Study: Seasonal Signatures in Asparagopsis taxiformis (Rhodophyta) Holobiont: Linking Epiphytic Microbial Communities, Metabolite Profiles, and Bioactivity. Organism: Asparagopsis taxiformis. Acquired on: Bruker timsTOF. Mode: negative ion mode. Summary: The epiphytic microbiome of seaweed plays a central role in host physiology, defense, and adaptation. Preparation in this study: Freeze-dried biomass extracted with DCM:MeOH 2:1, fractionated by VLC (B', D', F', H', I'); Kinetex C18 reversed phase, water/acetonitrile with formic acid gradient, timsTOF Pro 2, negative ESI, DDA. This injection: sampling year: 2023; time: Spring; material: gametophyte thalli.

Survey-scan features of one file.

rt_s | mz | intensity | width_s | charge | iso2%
40 | 344.6738 | 2.7e3 | 12 | - | -
40 | 340.6780 | 2.4e3 | 13 | - | -
40 | 469.5811 | 2.2e3 | 6 | - | -
40 | 187.0104 | 2.2e3 | 10 | - | -
40 | 157.0360 | 1.9e3 | 17 | - | -
41 | 390.6622 | 5.7e3 | 15 | - | -
41 | 202.9881 | 5.0e3 | 30 | - | -
41 | 388.6640 | 4.9e3 | 13 | - | -
43 | 438.6509 | 5.2e3 | 13 | - | -
43 | 173.0138 | 3.6e3 | 38 | - | -
43 | 132.9824 | 2.4e3 | 62 | - | -
43 | 517.5671 | 1.7e3 | 7 | - | -
44 | 436.6502 | 5.5e3 | 9 | - | -
44 | 444.6441 | 2.5e3 | 12 | - | -
44 | 220.9968 | 1.8e3 | 26 | - | -
44 | 446.6420 | 1.3e3 | 11 | - | -
44 | 374.9931 | 1.2e3 | 8 | - | -
45 | 360.8207 | 2.6e3 | 26 | - | -
45 | 440.6463 | 2.3e3 | 9 | - | -
47 | 372.8239 | 2.9e3 | 24 | - | -
48 | 218.0072 | 4.5e3 | 41 | - | -
48 | 362.8183 | 1.4e3 | 10 | - | -
50 | 214.8943 | 4.2e3 | 15 | - | -
50 | 212.8964 | 3.1e3 | 17 | - | -
51 | 386.7390 | 4.1e3 | 21 | - | -
51 | 384.7411 | 2.6e3 | 17 | - | -
52 | 388.7373 | 2.3e3 | 20 | - | -
54 | 520.5906 | 1.2e3 | 5 | - | -
58 | 148.9634 | 1.4e3 | 13 | - | -
59 | 120.9116 | 1.5e3 | 26 | - | -
60 | 190.9193 | 1.9e3 | 37 | - | -
60 | 298.7401 | 1.3e3 | 8 | - | -
62 | 298.9020 | 1.2e3 | 5 | - | -
67 | 255.2335 | 1.1e3 | 16 | - | -
68 | 172.8836 | 1.7e3 | 35 | - | -
68 | 140.9196 | 1.7e3 | 37 | - | -
69 | 298.7407 | 1.3e3 | 8 | - | -
71 | 148.9631 | 1.2e3 | 5 | - | -
72 | 146.9495 | 1.9e3 | 10 | - | -
72 | 142.9176 | 1.8e3 | 66 | - | -
